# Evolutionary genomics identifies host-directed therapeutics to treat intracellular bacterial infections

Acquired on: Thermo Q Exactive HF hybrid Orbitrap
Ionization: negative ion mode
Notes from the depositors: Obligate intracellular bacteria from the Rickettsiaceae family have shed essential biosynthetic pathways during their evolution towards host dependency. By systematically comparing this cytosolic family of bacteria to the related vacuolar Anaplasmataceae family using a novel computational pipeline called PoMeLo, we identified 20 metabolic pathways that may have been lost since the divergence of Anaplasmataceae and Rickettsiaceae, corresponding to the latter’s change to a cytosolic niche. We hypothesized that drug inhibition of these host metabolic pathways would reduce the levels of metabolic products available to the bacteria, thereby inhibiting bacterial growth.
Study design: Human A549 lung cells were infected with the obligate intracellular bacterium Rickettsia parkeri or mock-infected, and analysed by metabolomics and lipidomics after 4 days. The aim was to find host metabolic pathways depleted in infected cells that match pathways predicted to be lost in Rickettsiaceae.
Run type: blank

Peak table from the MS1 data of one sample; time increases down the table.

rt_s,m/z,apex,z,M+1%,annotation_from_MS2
588,89.0246,1.5e6,-,-,
588,146.9659,1.3e6,-,-,
588,146.9386,7.4e5,-,-,
589,91.0037,1.1e7,-,-,
591,91.0037,1.0e7,-,-,
591,61.9883,1.5e6,-,-,
592,146.9659,1.2e6,-,-,
592,61.9883,1.5e6,-,-,
592,91.0037,8.8e6,-,-,
594,91.0037,1.0e7,-,-,
594,61.9883,1.5e6,-,-,
594,146.9386,7.6e5,-,-,
596,190.9285,1.8e6,-,-,
596,146.9659,1.2e6,-,-,
596,146.9386,7.5e5,-,-,
597,61.9883,1.4e6,-,-,
599,96.9600,4.4e7,-,-,HO4S-
599,91.0037,1.4e7,-,-,
599,314.8768,6.0e5,-,-,
599,96.9601,5.4e7,1,0,HO4S-
599,194.9274,4.3e7,1,0,
599,216.9094,1.6e6,-,-,
599,259.8394,1.5e6,-,-,
599,346.8141,1.1e6,1,7,
599,195.9268,6.4e5,-,-,
600,231.9316,2.3e6,-,-,
600,89.0245,2.0e6,-,-,
600,196.8850,7.2e5,-,-,
601,91.0037,1.3e7,-,-,
601,61.9883,1.6e6,-,-,
603,61.9883,1.5e6,-,-,
603,158.9785,1.0e6,1,12,
605,61.9883,1.4e6,-,-,
606,91.0037,1.1e7,-,-,
606,61.9883,1.5e6,-,-,
609,91.0037,1.1e7,-,-,
609,112.9856,3.5e6,-,-,
610,89.0245,1.7e6,-,-,
612,89.0245,1.5e6,-,-,
613,61.9883,1.4e6,-,-,
614,61.9883,1.3e6,-,-,
615,89.0245,1.8e6,-,-,
615,146.9386,8.6e5,-,-,
616,91.0037,9.8e6,-,-,
616,91.0037,1.1e7,-,-,
618,89.0245,1.5e6,-,-,
620,61.9882,9.0e5,-,-,
621,320.8864,1.0e6,-,-,
621,434.8720,7.5e5,1,8,
621,174.9560,9.0e6,1,3,
621,304.9141,2.1e6,1,6,
623,91.0037,1.1e7,-,-,
624,91.0037,1.1e7,-,-,
626,91.0037,1.1e7,-,-,
628,61.9883,1.0e6,-,-,
628,91.0037,9.9e6,-,-,
630,91.0037,1.1e7,-,-,
631,61.9883,1.0e6,-,-,
634,61.9883,9.7e5,-,-,
634,91.0037,1.1e7,-,-,
635,89.0245,1.8e6,-,-,
635,61.9883,1.1e6,-,-,
636,91.0037,1.1e7,-,-,
636,89.0245,2.2e6,-,-,
636,146.9659,1.0e6,-,-,
637,91.0037,1.0e7,-,-,
637,89.0245,2.0e6,-,-,
637,61.9883,1.1e6,-,-,
638,146.9386,9.7e5,-,-,
639,91.0037,1.1e7,-,-,
641,91.0037,1.1e7,-,-,
642,61.9883,1.1e6,-,-,
644,91.0037,1.2e7,-,-,
646,89.0245,2.0e6,-,-,
647,91.0037,1.1e7,-,-,
651,87.0088,5.9e5,-,-,
653,61.9882,8.4e5,-,-,
653,91.0037,1.2e7,-,-,
653,87.0088,6.3e5,-,-,
655,91.0037,1.2e7,-,-,
655,146.9386,1.4e6,-,-,
658,146.9386,1.4e6,-,-,
658,91.0037,1.2e7,-,-,
659,91.0037,1.2e7,-,-,
659,61.9882,8.0e5,-,-,
660,146.9386,1.5e6,-,-,
662,89.0245,2.6e6,-,-,
662,61.9882,9.7e5,-,-,
664,91.0037,1.2e7,-,-,
664,61.9883,1.0e6,-,-,
665,61.9883,1.1e6,-,-,
665,91.0037,1.1e7,-,-,
666,89.0245,2.6e6,-,-,
666,61.9883,1.1e6,-,-,
668,91.0037,1.2e7,-,-,
668,89.0245,2.8e6,-,-,
668,61.9882,1.2e6,-,-,
672,61.9883,1.2e6,-,-,
673,91.0037,1.2e7,-,-,
673,89.0245,3.0e6,-,-,C3H5O3-
673,87.0088,7.0e5,-,-,
676,61.9882,1.2e6,-,-,
677,91.0037,1.2e7,-,-,
677,61.9882,1.1e6,-,-,
679,61.9883,1.1e6,-,-,
680,91.0037,1.2e7,-,-,
683,91.0037,1.2e7,-,-,
683,87.0088,7.5e5,-,-,
683,61.9882,1.2e6,-,-,
684,152.9785,9.5e5,-,-,
684,87.0088,6.8e5,-,-,
686,89.0245,2.9e6,-,-,C3H5O3-
686,91.0037,1.2e7,-,-,
686,61.9882,1.0e6,-,-,
688,61.9882,9.4e5,-,-,
690,91.0037,1.2e7,-,-,
691,89.0245,3.6e6,-,-,
691,61.9883,1.0e6,-,-,
691,87.0088,8.0e5,-,-,
692,152.9785,1.2e6,-,-,
697,89.0245,3.6e6,-,-,
701,61.9882,9.3e5,-,-,
701,152.9785,1.5e6,-,-,
701,146.9386,1.5e6,-,-,
702,91.0037,1.2e7,-,-,
702,154.9742,2.4e6,-,-,
705,112.9856,3.0e6,-,-,
705,87.0088,8.6e5,-,-,
705,89.0244,3.9e6,-,-,
706,154.9742,2.1e6,-,-,
706,87.0088,7.7e5,-,-,
707,146.9386,1.4e6,-,-,
712,91.0037,1.3e7,-,-,
712,89.0244,3.7e6,-,-,
712,61.9882,1.2e6,-,-,
712,87.0088,8.4e5,-,-,
715,91.0037,1.2e7,-,-,
717,61.9882,1.4e6,-,-,
719,61.9883,1.4e6,-,-,
